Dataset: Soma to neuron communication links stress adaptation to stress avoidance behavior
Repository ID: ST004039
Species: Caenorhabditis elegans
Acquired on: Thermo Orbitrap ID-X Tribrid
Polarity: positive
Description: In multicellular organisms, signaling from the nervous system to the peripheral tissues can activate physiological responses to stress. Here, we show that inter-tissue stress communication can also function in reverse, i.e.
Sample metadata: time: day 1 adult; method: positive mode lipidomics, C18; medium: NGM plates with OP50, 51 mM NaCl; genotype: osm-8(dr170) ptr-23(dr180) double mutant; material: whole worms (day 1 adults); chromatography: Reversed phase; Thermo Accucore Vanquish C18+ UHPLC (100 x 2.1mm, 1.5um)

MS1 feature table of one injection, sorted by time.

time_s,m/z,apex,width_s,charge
375,604.1290,2.0e5,12,-
375,824.5228,1.8e5,8,-
375,415.1936,1.7e5,14,-
375,603.8780,1.6e5,14,-
375,787.5673,1.5e5,26,1
375,346.1858,1.5e5,126,-
375,419.1886,1.4e5,14,-
377,419.3493,5.2e5,9,-
377,442.4252,5.0e5,8,1
377,319.3357,3.5e5,8,-
377,806.5316,3.1e5,9,1
377,465.3180,2.8e5,17,-
377,462.3058,2.7e5,161,-
377,874.5562,2.5e5,8,-
377,478.3007,2.5e5,160,-
377,438.2694,2.4e5,140,-
377,960.1114,2.4e5,9,2
377,345.1517,2.2e5,14,-
377,383.3306,1.9e5,11,-
377,480.2800,1.8e5,146,-
377,466.2643,1.8e5,33,-
377,455.2249,1.7e5,14,-
377,325.1619,1.6e5,17,-
377,413.1779,1.6e5,17,-
377,416.3004,1.5e5,175,-
377,343.1727,1.5e5,18,-
377,376.2691,1.5e5,157,-
377,439.2296,1.5e5,23,-
377,267.1198,1.4e5,21,-
377,411.1987,1.4e5,17,-
378,852.5742,1.2e6,9,1
378,834.5639,4.9e5,9,1
378,350.2171,4.7e5,163,-
378,306.1909,3.9e5,163,-
378,418.2796,2.5e5,195,-
378,836.5792,2.3e5,11,1
378,476.2851,2.3e5,316,-
380,819.5937,2.5e5,17,1
380,810.5040,1.9e5,12,1
380,402.2847,1.7e5,111,-
380,482.2957,1.6e5,26,-
381,390.2484,4.9e5,161,-
381,448.2902,4.5e5,164,1
381,804.5746,3.6e5,12,1
381,446.3109,2.1e5,193,-
381,372.2379,1.6e5,155,-
381,362.2535,1.5e5,157,-
383,352.2328,3.5e5,158,-
383,748.4905,2.5e5,8,-
383,490.3371,1.5e5,158,-
384,460.3630,1.3e6,44,1
384,334.2222,3.8e5,160,1
384,392.2642,3.5e5,160,-
384,419.3152,3.4e5,24,1
384,422.2745,2.5e5,141,-
384,700.4906,2.0e5,29,1
384,466.3007,1.9e5,154,-
384,319.1944,1.5e5,158,-
386,488.3943,4.0e5,15,1
387,798.5039,7.1e5,9,1
387,486.4514,5.7e5,8,-
387,758.4749,5.5e5,8,1
387,842.5899,4.1e5,11,1
387,312.3259,3.1e5,8,-
387,402.2484,2.6e5,339,-
389,739.5100,7.5e5,14,1
389,538.3864,3.9e5,8,-
389,812.5428,2.9e5,14,1
389,802.5953,1.8e5,15,1
390,814.5595,3.2e5,8,1
390,731.5928,1.5e5,6,-
392,688.4908,6.3e5,8,1
392,799.5669,3.9e5,11,-
392,930.5226,2.1e5,12,1
392,848.5757,1.9e5,17,1
393,850.5255,1.1e6,14,1
393,838.0287,5.2e5,12,2
393,849.0213,2.5e5,12,-
395,838.5582,1.2e6,12,1
395,826.4713,4.8e5,12,1
395,864.4938,4.1e5,14,1
395,338.3415,4.1e5,9,-
395,774.5058,2.9e5,9,-
395,943.6522,2.1e5,11,-
395,961.1135,1.4e5,9,-
396,383.3880,8.9e5,9,1
396,827.4891,8.2e5,11,-
396,1250.2938,3.7e5,9,2
396,913.6416,3.0e5,12,1
396,1261.7866,2.1e5,11,-
396,845.5116,1.8e5,8,-
398,837.5277,4.9e5,12,1
398,824.5786,3.3e5,23,1
398,927.6579,2.3e5,11,1
398,584.0279,1.8e5,12,3
399,854.5891,3.3e5,12,-
399,855.5933,2.9e5,12,-
401,810.5632,2.9e5,14,1
401,776.5429,2.4e5,14,-
401,875.5378,1.9e5,6,2
401,828.5711,1.7e5,14,-
401,430.2796,1.6e5,40,-
401,1341.9561,1.5e5,6,-
402,676.4906,3.4e5,20,1
402,796.5475,1.9e5,11,1
404,406.2432,4.8e5,36,-
404,420.2589,4.1e5,26,1
404,840.5750,2.7e5,9,1
404,566.4407,1.4e5,6,-
404,522.3267,1.4e5,33,-
406,786.5637,1.1e6,8,1
406,820.5480,5.3e5,9,1
406,364.2327,4.4e5,26,-
406,360.2015,2.0e5,79,-
406,402.2847,1.7e5,38,-
406,460.2901,1.6e5,23,-
407,829.5827,6.0e5,8,-
407,823.5669,4.5e5,14,-
407,334.2222,3.1e5,38,-
407,306.1909,2.8e5,21,-
407,294.1908,1.5e5,23,-
407,424.2538,1.5e5,18,-
407,1012.3269,1.4e5,12,-
409,726.5063,1.5e6,11,1
409,488.3942,3.2e5,18,1
409,717.2102,2.2e5,14,-
409,612.1631,1.9e5,9,-
409,465.3178,1.7e5,15,-
409,478.3887,1.5e5,24,-
409,466.3007,1.5e5,20,-
409,444.2952,1.4e5,21,-
409,454.2643,1.4e5,55,-
410,404.2640,3.6e5,38,1
410,716.9592,1.5e5,8,-
410,955.6098,1.4e5,11,3
412,830.5892,1.0e6,12,1
412,714.5063,9.8e5,23,1
412,812.5216,4.7e5,11,1
412,796.5120,1.4e5,14,-
413,774.5053,6.6e5,8,1
413,836.5192,4.2e5,9,-
413,408.2588,3.8e5,23,-
413,352.2327,2.8e5,21,-
413,384.3833,2.7e5,15,-
413,378.2482,1.7e5,21,-
413,494.2956,1.6e5,24,-
413,872.5895,1.6e5,8,-
415,372.2378,1.7e5,21,-
415,466.2642,1.4e5,36,-
416,842.5900,4.2e5,9,1
416,464.2849,2.6e5,23,1
416,776.2316,2.3e5,8,1
416,446.3624,1.9e5,8,-
416,446.3108,1.6e5,21,-
416,450.3057,1.5e5,23,-
418,906.5221,1.4e5,15,-
418,661.5272,1.4e5,6,-
419,854.5892,2.3e5,21,-
419,778.5583,1.6e5,8,-
419,814.5915,1.4e5,15,1
419,345.1905,1.3e5,27,-
422,840.4928,2.7e5,9,1
422,825.0213,2.4e5,9,-
422,889.6421,2.2e5,9,1
422,1214.7937,2.1e5,6,2
422,826.5596,2.0e5,8,1
424,702.5063,1.4e6,9,1
424,802.4881,9.0e5,9,1
424,1241.9398,7.5e5,6,1
424,802.4979,5.9e5,11,1
424,798.5275,2.8e5,9,1
424,802.4741,2.3e5,11,-
424,664.4906,2.0e5,8,-
424,814.0291,1.8e5,9,-
424,1225.7870,1.6e5,8,-
425,717.4609,2.2e5,8,-
425,1433.4134,1.7e5,8,2
427,812.5794,2.9e5,11,-
427,955.9448,2.8e5,12,-
428,780.5165,2.6e5,11,1
428,374.2534,2.2e5,35,-
428,462.3058,2.1e5,32,-
428,758.5325,2.0e5,11,1
428,675.1741,1.6e5,12,-
428,488.3214,1.4e5,14,-
430,852.5736,2.0e5,15,1
430,422.3989,1.6e5,6,-
430,774.5636,1.6e5,9,1
430,674.9234,1.4e5,6,-
431,812.5193,6.7e5,11,1
431,750.5063,4.8e5,9,1
431,466.4250,3.8e5,8,-
431,899.2278,1.8e5,11,3
433,848.5909,2.5e5,11,1
433,301.1644,1.7e5,166,-
433,808.5489,1.6e5,11,-
434,816.5538,4.4e5,8,1
434,712.4904,2.5e5,8,1
434,676.5500,2.1e5,9,1
434,427.3779,1.5e5,9,-
436,800.5796,9.8e5,9,1
436,828.5114,3.3e5,14,1
436,839.5422,3.3e5,9,2
436,828.4866,2.6e5,11,-
436,932.5393,1.6e5,11,1
436,828.4714,1.5e5,8,1
437,866.5093,3.0e5,11,1
437,832.6051,2.1e5,21,1
437,915.6584,1.8e5,12,1
437,762.5632,1.4e5,15,-
439,484.4357,8.1e5,8,1
439,828.6194,3.3e5,9,-
439,851.0355,2.2e5,9,-
439,945.6688,1.7e5,9,1
439,707.5930,1.7e5,8,-
440,788.5220,4.7e5,8,1
440,414.4303,4.7e5,8,1
440,584.4516,4.4e5,9,1
440,442.4616,4.0e5,8,1
440,361.3826,3.6e5,6,1
440,818.5911,1.3e5,15,-
442,419.3857,7.0e5,8,1
442,371.3055,2.6e5,14,-
442,874.5432,2.2e5,6,-
444,436.3418,6.5e5,15,1
444,330.1909,1.9e5,77,-
444,386.2535,1.5e5,59,-
444,328.2116,1.3e5,24,-
445,399.3830,6.7e5,6,1
445,350.2171,3.9e5,18,-
445,413.2659,3.0e5,18,-
445,905.5142,2.2e5,6,-
445,883.5323,2.0e5,6,1
447,702.5065,1.5e6,9,1
447,774.5038,1.2e6,9,1
447,690.5064,4.7e5,12,1
447,810.5761,4.2e5,9,1
447,888.5169,2.6e5,8,1
447,916.5480,2.0e5,8,1
447,406.2796,1.8e5,18,-
447,856.6055,1.8e5,9,1
447,760.5477,1.7e5,8,1
447,506.3320,1.4e5,30,-
450,366.3728,2.7e5,11,1
450,782.4730,1.4e5,6,-
453,836.5912,9.4e5,12,1
453,722.4751,5.2e5,8,1
453,840.5740,2.5e5,11,1
453,810.5618,1.7e5,5,-
454,788.5790,3.4e5,11,1
454,778.4906,2.3e5,14,1
456,776.5224,3.3e5,11,-
456,814.5370,3.0e5,9,2
456,813.5834,1.5e5,14,-
457,778.5846,2.6e5,15,-
457,838.5347,2.4e5,14,-
457,828.4720,1.8e5,9,-
457,929.6747,1.7e5,8,1
457,735.4714,1.4e5,9,-
459,852.5737,4.9e5,11,1
459,839.5407,3.5e5,11,2
459,1253.8202,2.9e5,8,-
459,915.6586,2.3e5,9,1
459,678.5064,2.0e5,9,-
459,851.0354,1.9e5,11,-
459,945.6695,1.6e5,9,1
459,932.5392,1.4e5,12,-
460,828.5009,9.7e5,9,1
460,866.5093,2.3e5,11,1
463,758.5329,1.7e5,11,1
465,760.5482,2.1e5,11,1
465,1017.1273,1.5e5,6,2
466,670.4675,1.1e6,8,1
466,711.4942,7.0e5,8,1
466,490.3008,1.6e5,15,-
466,808.4877,1.4e5,8,-
468,698.4987,1.2e6,8,1
468,690.5063,7.6e5,12,1
468,776.5196,3.2e5,12,-
468,408.2590,2.8e5,15,-
468,690.5666,2.4e5,8,1
468,348.2379,2.0e5,14,-
468,418.2797,2.0e5,18,-
468,422.2746,1.9e5,12,-
468,736.4915,1.8e5,11,1
468,740.5453,1.6e5,6,-
468,1456.9872,1.5e5,6,1
469,436.3419,5.0e5,15,-
469,854.5683,4.5e5,11,1
469,432.2953,2.4e5,15,-
469,464.2851,2.1e5,15,-
469,352.2328,2.0e5,14,-
469,480.2800,1.4e5,12,-
469,522.3269,1.3e5,15,-
471,834.5633,2.3e5,9,1
471,804.5138,2.2e5,8,-
471,462.3059,2.2e5,15,-
472,724.5143,3.7e5,9,1
474,738.5058,3.8e5,15,1
474,836.5779,2.8e5,9,1
474,750.5026,1.9e5,9,-
474,810.5635,1.6e5,8,-
474,421.7538,1.4e5,14,-
475,710.4753,7.9e5,9,1
475,696.4830,6.0e5,9,1
477,815.5417,4.3e5,14,2
477,1483.0027,3.9e5,6,1
477,891.6554,2.1e5,14,-
477,805.6199,1.9e5,12,-
477,908.5395,1.8e5,14,-
477,888.5594,1.8e5,6,-
478,804.4889,3.9e5,15,1
478,707.5693,2.9e5,8,-
478,842.5095,2.6e5,14,1
478,827.0382,2.6e5,11,-
478,1217.3170,2.0e5,11,2
478,921.6677,1.8e5,12,1
480,816.5523,1.4e6,12,1
480,804.6024,1.2e6,12,1
480,804.6313,2.3e5,15,-
480,804.4607,1.6e5,17,-
481,852.5520,3.2e5,11,1
481,698.4757,2.8e5,6,1
481,796.5346,2.0e5,9,2
481,905.6725,1.7e5,14,1
481,1218.8221,1.6e5,8,-
481,892.6608,1.4e5,20,-
483,804.5026,9.4e5,8,1
483,804.5920,9.2e5,14,1
483,354.3727,2.0e5,8,-
483,1198.3086,1.9e5,8,2
483,888.6225,1.8e5,14,-
483,856.6049,1.4e5,8,-
485,766.5830,5.4e5,8,1
485,1482.0525,3.7e5,8,1
485,767.4944,2.7e5,6,-
485,1179.8035,2.1e5,6,-
485,766.4777,1.9e5,9,-
485,807.5270,1.6e5,6,2
486,813.5378,3.2e5,9,-
486,853.6434,1.9e5,8,-
489,839.5542,7.4e5,9,1
489,736.4914,4.9e5,8,1
489,812.5909,3.3e5,9,1
489,828.5529,3.0e5,18,-
489,802.5958,2.6e5,14,1
489,386.2536,2.0e5,20,-
491,776.5195,7.9e5,9,1
491,786.5065,7.6e5,8,1
491,705.5540,5.0e5,8,1
491,686.4752,1.6e5,8,-
492,836.5786,2.6e5,9,1
492,462.3059,2.0e5,27,-
494,364.2328,3.7e5,21,1
494,404.2640,3.3e5,23,-
494,332.2066,3.1e5,23,-
494,418.2797,2.3e5,20,-
494,393.4089,1.6e5,8,-
495,435.3806,7.7e5,8,1
495,395.3881,4.5e5,9,1
495,888.5589,4.0e5,8,1
495,796.5118,3.5e5,6,1
495,678.5064,3.2e5,9,1
495,439.4143,1.7e5,9,-
495,458.4565,1.4e5,6,-
497,823.6036,9.8e5,8,1
497,436.3419,8.1e5,17,1
497,406.2434,4.5e5,20,1
497,413.2659,4.2e5,14,1
497,350.2172,3.8e5,20,-
497,390.2485,3.6e5,21,1
497,302.1960,2.9e5,29,1
497,360.2379,2.6e5,21,-
497,780.5154,1.5e5,33,1
497,490.3008,1.5e5,20,-
497,406.2797,1.4e5,41,-
497,466.3007,1.4e5,17,-
498,802.5351,1.4e6,35,1
498,408.2590,3.6e5,17,-
498,334.2223,3.4e5,21,1
498,448.2903,3.3e5,20,1
498,724.4906,3.0e5,8,1
498,392.2641,2.7e5,20,-
498,348.2379,2.7e5,18,-
498,306.1910,2.6e5,20,-
498,316.2117,2.4e5,47,-
498,374.2536,2.3e5,20,-
498,352.2328,2.1e5,20,-
498,432.2953,2.1e5,20,1
498,446.3109,1.7e5,20,-
498,478.3888,1.6e5,20,1
498,378.2484,1.5e5,20,-
498,506.3320,1.5e5,18,-
498,416.2640,1.4e5,24,-
498,504.3163,1.4e5,18,-
500,376.2328,3.8e5,23,-
500,678.5663,1.8e5,8,-
500,718.6189,1.7e5,6,1
501,790.5379,1.1e6,11,1
501,290.1961,2.0e5,21,-
